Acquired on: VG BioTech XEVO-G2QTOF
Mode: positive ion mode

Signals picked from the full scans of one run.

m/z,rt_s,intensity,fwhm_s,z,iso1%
223.992,576,2.2e2,2,-,-
496.343,577,3.2e2,2,-,-
188.959,577,2.2e2,5,-,-
165.986,577,1.6e2,2,-,-
163.042,577,3.4e2,2,-,-
147.927,577,1.5e2,2,-,-
113.019,578,2.7e2,2,-,-
355.101,578,1.7e2,2,-,-
147.081,578,1.7e2,4,-,-
449.107,578,1.3e2,4,-,-
281.241,578,1.7e2,2,-,-
91.507,578,2.6e2,2,-,-
160.094,578,1.4e2,4,-,-
163.039,579,4.2e2,2,1,13
112.517,579,2.8e2,4,-,-
148.061,579,2.2e2,3,-,-
281.252,579,2.0e2,1,-,-
355.410,579,1.6e2,2,-,-
160.099,579,1.4e2,3,-,-
255.235,579,3.3e2,3,-,-
140.995,579,2.5e2,6,-,-
190.957,579,2.0e2,1,-,-
182.961,580,1.7e2,2,-,-
295.225,580,1.3e2,4,-,-
110.020,580,2.5e2,10,-,-
223.986,581,2.6e2,2,-,-
156.991,581,2.4e2,2,-,-
251.140,581,2.3e2,2,-,-
147.073,581,1.9e2,1,-,-
160.984,581,1.5e2,1,-,-
176.092,581,2.6e2,2,-,-
156.994,581,1.4e2,7,-,-
141.983,581,3.2e2,2,-,-
186.979,581,3.2e2,2,-,-
110.021,581,2.9e2,1,-,-
281.252,581,1.7e2,3,-,-
255.225,581,1.3e2,2,-,-
99.511,581,1.4e2,2,-,-
113.017,582,3.1e2,5,-,-
153.127,582,1.8e2,1,-,-
143.958,582,1.7e2,2,-,-
85.075,582,1.3e2,7,-,-
114.015,582,1.2e2,2,-,-
284.910,582,2.2e2,2,-,-
283.270,582,1.4e2,2,-,-
130.049,582,3.8e2,10,-,-
94.044,582,1.8e2,2,-,-
186.983,582,3.9e2,10,-,-
116.071,582,1.4e2,2,-,-
496.346,583,1.8e2,1,-,-
112.519,583,3.7e2,3,-,-
147.077,583,1.9e2,5,-,-
149.930,583,1.6e2,4,-,-
158.964,583,1.3e2,3,-,-
160.984,583,2.0e2,3,-,-
132.533,583,1.8e2,2,-,-
141.983,583,4.0e2,4,-,-
255.230,583,3.9e2,4,-,-
131.533,583,2.6e2,3,-,-
186.980,584,2.9e2,4,-,-
156.990,584,1.6e2,1,-,-
297.242,584,1.4e2,4,-,-
158.960,584,2.3e2,6,-,-
281.247,584,2.0e2,5,-,-
91.504,585,3.2e2,3,-,-
160.098,585,1.5e2,3,-,-
171.146,585,1.4e2,5,-,-
279.239,585,1.8e2,3,-,-
110.020,586,2.6e2,1,-,-
171.151,586,1.6e2,4,-,-
148.060,586,1.8e2,3,-,-
283.268,586,1.3e2,2,-,-
101.071,586,2.1e2,3,-,-
188.956,586,1.7e2,5,-,-
133.063,586,1.3e2,1,-,-
279.232,587,2.1e2,6,-,-
156.988,587,1.7e2,2,-,-
255.232,587,2.8e2,4,-,-
85.077,588,1.4e2,4,-,-
399.242,588,1.4e2,1,-,-
156.990,588,1.6e2,2,-,-
251.140,588,1.5e2,4,-,-
195.993,588,1.4e2,2,-,-
449.108,589,2.0e2,4,-,-
147.080,589,1.8e2,2,-,-
99.512,589,1.6e2,5,-,-
281.253,589,1.3e2,5,-,-
399.259,589,1.3e2,5,-,-
90.509,589,3.1e2,7,-,-
354.415,589,1.8e2,5,-,-
142.994,589,1.5e2,3,-,-
112.522,590,1.9e2,3,-,-
133.058,591,1.5e2,6,-,-
163.040,591,3.0e2,6,-,-
130.053,592,2.3e2,4,-,-
160.982,592,1.5e2,6,-,-
195.994,592,1.5e2,3,-,-
109.521,592,1.3e2,3,-,-
190.954,593,1.6e2,5,-,-
522.332,593,1.7e2,4,-,-
91.008,593,1.3e2,4,-,-
284.912,593,1.3e2,4,-,-
140.997,595,3.0e2,4,-,-
190.960,595,1.5e2,6,-,-
522.354,595,2.7e2,6,-,-
523.358,595,1.8e2,4,-,-
182.964,595,1.6e2,3,-,-
256.236,595,1.2e2,1,-,-
91.505,595,1.5e2,6,-,-
283.263,595,1.5e2,5,-,-
113.016,595,3.2e2,1,-,-
142.125,595,2.7e2,8,-,-
279.232,595,2.4e2,3,-,-
147.077,595,1.6e2,4,-,-
142.991,595,1.3e2,2,-,-
112.519,596,3.6e2,5,-,-
251.137,596,1.8e2,5,-,-
284.907,596,2.2e2,3,-,-
110.022,596,1.4e2,2,-,-
176.095,596,1.2e2,2,-,-
130.049,596,4.1e2,8,-,-
354.404,596,1.6e2,3,-,-
186.982,597,2.8e2,3,-,-
297.245,597,1.9e2,3,-,-
158.961,597,1.5e2,10,-,-
200.128,597,1.3e2,2,-,-
281.252,597,1.8e2,1,-,-
284.912,597,2.1e2,2,-,-
109.521,597,1.6e2,1,-,-
101.069,598,2.4e2,2,-,-
279.234,598,3.4e2,3,-,-
251.139,598,2.3e2,1,-,-
171.150,598,1.3e2,6,-,-
190.959,598,1.3e2,3,-,-
113.019,598,2.9e2,2,-,-
186.980,598,2.9e2,2,-,-
141.983,598,2.5e2,5,-,-
188.957,598,1.8e2,4,-,-
156.994,598,1.2e2,2,-,-
140.995,598,2.0e2,2,-,-
182.963,599,2.0e2,1,-,-
85.076,599,1.3e2,4,-,-
112.518,599,3.1e2,4,-,-
148.060,599,1.7e2,1,-,-
160.098,599,1.6e2,2,-,-
163.033,599,1.3e2,2,-,-
158.959,599,2.4e2,1,-,-
449.110,599,1.6e2,7,-,-
158.984,599,1.3e2,2,-,-
205.200,600,1.4e2,3,-,-
149.933,600,1.7e2,9,-,-
297.240,600,1.2e2,2,-,-
188.961,600,2.1e2,2,-,-
110.017,601,1.9e2,2,-,-
110.021,601,1.7e2,2,-,-
251.143,601,1.7e2,2,-,-
449.100,601,1.2e2,2,-,-
284.910,601,2.4e2,2,-,-
85.076,602,2.2e2,3,-,-
158.962,602,1.5e2,2,-,-
130.052,602,2.4e2,2,-,-
91.503,602,3.0e2,2,-,-
205.195,602,1.8e2,3,-,-
283.261,602,1.6e2,1,-,-
255.230,602,2.4e2,5,-,-
480.308,602,2.2e2,5,-,-
147.078,602,2.2e2,3,-,-
281.246,602,1.9e2,4,-,-
99.512,602,1.3e2,6,-,-
171.147,602,1.3e2,3,-,-
176.090,603,2.7e2,4,-,-
132.533,603,1.9e2,3,-,-
648.193,603,1.3e2,4,-,-
286.906,603,1.6e2,2,-,-
112.519,605,4.2e2,4,-,-
131.532,605,3.5e2,3,-,-
223.987,605,3.1e2,4,-,-
188.957,605,2.2e2,6,-,-
101.069,605,2.1e2,3,-,-
110.019,605,1.8e2,4,-,-
156.989,605,2.2e2,8,-,-
255.227,605,1.6e2,3,-,-
151.031,605,1.4e2,3,-,-
186.980,605,5.0e2,6,-,-
381.085,605,1.8e2,3,-,-
148.062,605,1.8e2,4,-,-
158.964,605,1.4e2,3,-,-
522.371,605,2.2e2,3,-,-
91.506,605,2.0e2,3,-,-
147.931,605,1.7e2,7,-,-
427.067,605,1.4e2,3,-,-
279.161,606,3.3e2,6,-,-
149.930,606,2.0e2,4,-,-
522.350,606,2.8e2,5,-,-
251.138,606,2.6e2,9,-,-
190.958,606,2.0e2,3,-,-
648.211,606,1.8e2,3,-,-
279.157,606,3.3e2,3,-,-
205.088,606,2.0e2,3,-,-
160.984,607,1.4e2,4,-,-
182.958,607,1.5e2,2,-,-
449.110,607,1.8e2,2,-,-
142.122,607,4.0e2,11,-,-
251.141,607,2.2e2,2,-,-
147.072,607,1.8e2,2,-,-
255.239,607,1.5e2,6,-,-
150.025,607,1.2e2,2,-,-
142.119,608,4.2e2,1,-,-
113.017,608,3.7e2,9,-,-
195.989,608,1.6e2,1,-,-
281.251,608,1.3e2,3,-,-
283.261,608,2.9e2,1,-,-
648.217,608,1.8e2,2,-,-
195.992,608,1.3e2,2,-,-
160.098,608,1.6e2,4,-,-
163.038,609,3.0e2,3,-,-
190.956,609,2.3e2,3,-,-
255.229,609,1.7e2,1,-,-
509.179,609,1.4e2,2,-,-
355.096,609,1.4e2,1,-,-
283.267,609,2.7e2,1,-,-
149.936,609,1.3e2,2,-,-
114.015,609,1.3e2,5,-,-
106.085,609,1.6e2,3,-,-
147.078,609,1.4e2,2,-,-
110.020,609,2.2e2,5,-,-
109.521,609,1.2e2,4,-,-
200.128,610,2.1e2,1,-,-
128.106,610,2.0e2,2,-,-
163.042,610,2.0e2,1,-,-
449.105,610,1.5e2,4,-,-
255.236,610,1.2e2,1,-,-
130.048,610,4.8e2,1,-,-
147.075,610,2.4e2,3,-,-
91.508,610,1.8e2,2,-,-
251.146,610,1.7e2,2,-,-
279.233,610,1.6e2,2,-,-
186.978,610,3.6e2,2,-,-
91.500,610,2.2e2,2,-,-
142.987,611,1.3e2,3,-,-
284.908,611,2.9e2,4,-,-
147.932,611,1.7e2,1,-,-
182.965,611,1.4e2,4,-,-
140.996,611,2.6e2,2,-,-
106.088,611,2.3e2,2,-,-
176.093,611,1.6e2,3,-,-
121.066,611,1.2e2,3,-,-
142.125,612,4.6e2,2,-,-
255.238,612,2.2e2,3,-,-
85.076,612,3.0e2,7,-,-
182.959,612,2.2e2,5,-,-
158.961,612,2.1e2,4,-,-
355.107,612,1.2e2,1,-,-
101.070,613,2.2e2,2,-,-
149.026,613,2.2e2,3,-,-
251.144,613,4.0e2,2,-,-
156.990,613,2.9e2,3,-,-
321.216,613,1.9e2,2,-,-
140.991,615,2.0e2,3,-,-
160.984,615,1.7e2,5,-,-
297.234,615,1.6e2,4,-,-
163.038,616,3.4e2,7,-,-
94.045,616,1.9e2,5,-,-
449.108,616,1.7e2,10,-,-
171.149,616,1.4e2,4,-,-
160.094,616,2.2e2,1,-,-
113.021,616,1.9e2,4,-,-
91.503,616,3.2e2,2,-,-
251.135,616,1.9e2,4,-,-
182.963,616,1.6e2,2,-,-
178.989,616,1.3e2,2,-,-
132.531,617,1.5e2,2,-,-
110.018,617,2.0e2,1,-,-
295.223,617,1.2e2,2,-,-
151.034,618,2.0e2,1,-,-
112.515,618,1.4e2,2,-,-
195.995,618,1.4e2,2,-,-
354.409,618,1.3e2,2,-,-
188.957,618,2.4e2,2,-,-
148.060,618,2.1e2,3,-,-
279.230,618,1.7e2,3,-,-
114.018,618,1.6e2,1,-,-
140.999,618,1.7e2,2,-,-
279.238,618,1.7e2,2,-,-
143.959,618,1.4e2,2,-,-
255.227,618,2.0e2,1,-,-
131.534,619,2.8e2,2,-,-
268.089,619,1.3e2,2,-,-
267.263,619,1.5e2,1,-,-
94.047,619,1.5e2,2,-,-
251.140,619,3.0e2,4,-,-
147.076,619,2.0e2,3,-,-
188.960,619,1.5e2,3,-,-
195.993,619,1.2e2,1,-,-
149.929,620,2.0e2,10,-,-
160.095,620,1.4e2,2,-,-
141.983,620,2.8e2,2,-,-
169.087,620,1.3e2,1,-,-
355.100,620,1.3e2,2,-,-
223.988,620,3.4e2,8,-,-
91.503,620,2.9e2,3,-,-
132.529,620,1.9e2,2,-,-
149.932,620,1.3e2,2,-,-
140.991,620,1.8e2,2,-,-
147.929,621,2.0e2,2,-,-
147.934,621,1.8e2,2,-,-
133.060,621,1.6e2,1,-,-
186.981,621,4.4e2,4,-,-
112.519,622,4.0e2,10,-,-
163.038,622,2.8e2,1,-,-
176.094,622,2.0e2,3,-,-
92.006,622,1.5e2,1,-,-
116.068,622,1.2e2,4,-,-
223.984,622,2.6e2,2,-,-
648.217,622,1.7e2,2,-,-
141.986,622,2.1e2,2,-,-
224.995,622,1.3e2,1,-,-
131.534,623,2.9e2,2,-,-
251.132,623,1.9e2,2,-,-
190.955,623,1.6e2,2,-,-
112.513,623,1.5e2,3,-,-
130.044,623,1.3e2,1,-,-
223.992,623,3.4e2,1,-,-
186.973,623,1.7e2,2,-,-
156.992,623,2.4e2,3,-,-
160.095,623,1.6e2,3,-,-
178.992,623,1.5e2,5,-,-
140.994,624,3.1e2,4,-,-
186.984,624,2.4e2,4,-,-
171.147,624,1.3e2,5,-,-
284.916,624,1.3e2,3,-,-
281.251,624,1.3e2,3,-,-
176.086,624,1.2e2,5,-,-
128.108,624,2.0e2,3,-,-
223.979,624,2.3e2,3,-,-
110.017,626,2.3e2,3,-,-
142.127,626,1.6e2,2,-,-
255.234,626,1.5e2,3,-,-
279.235,626,1.6e2,5,-,-
160.982,626,1.3e2,6,-,-
131.532,626,2.5e2,6,-,-
101.070,626,2.1e2,4,-,-
149.932,626,1.8e2,4,-,-
91.506,626,1.2e2,2,-,-
141.982,626,2.0e2,3,-,-
106.086,626,1.3e2,2,-,-
156.989,627,1.8e2,7,-,-
91.498,627,1.7e2,1,-,-
301.216,627,1.5e2,1,-,-
182.962,627,2.7e2,8,-,-
133.057,627,2.2e2,3,-,-
148.057,627,1.4e2,2,-,-
186.980,627,3.7e2,2,-,-
147.076,627,2.8e2,5,-,-
284.915,627,2.0e2,1,-,-
678.407,627,1.3e2,2,-,-
147.079,627,2.8e2,8,-,-
132.530,627,1.8e2,2,-,-
110.020,627,1.5e2,2,-,-
223.987,628,4.0e2,2,-,-
256.914,628,1.2e2,2,-,-
173.132,628,4.8e2,3,-,-
267.269,628,2.6e2,4,-,-
190.958,628,1.9e2,6,-,-
85.072,628,1.7e2,2,-,-
449.106,628,1.3e2,5,-,-
284.910,628,1.5e2,2,-,-
113.016,629,3.6e2,2,-,-
171.151,629,1.5e2,7,-,-
149.022,629,1.3e2,1,-,-
279.236,629,1.4e2,3,-,-
195.989,629,1.4e2,2,-,-
131.535,629,2.1e2,2,-,-
297.246,629,1.5e2,5,-,-
130.050,630,4.3e2,3,-,-
255.219,630,2.8e2,1,-,-
140.998,630,2.1e2,1,-,-
113.020,630,1.2e2,4,-,-
91.508,630,2.5e2,2,-,-
267.263,630,2.0e2,2,-,-
163.044,630,1.7e2,2,-,-
223.996,630,1.7e2,2,-,-
173.128,631,3.7e2,2,-,-
85.076,631,2.7e2,3,-,-
301.204,631,1.9e2,2,-,-
147.925,631,1.4e2,1,-,-
355.097,631,1.6e2,2,-,-
284.260,631,1.2e2,2,-,-
106.086,631,1.2e2,2,-,-
160.983,631,1.7e2,10,-,-
188.960,631,1.5e2,2,-,-
186.982,632,3.6e2,4,-,-
91.504,632,2.4e2,1,-,-
112.518,632,3.8e2,2,-,-
156.991,632,2.6e2,2,-,-
648.213,632,1.4e2,2,-,-
139.992,632,2.9e2,3,-,-
141.983,632,2.4e2,4,-,-
313.274,632,1.4e2,7,-,-
99.511,632,1.4e2,6,-,-
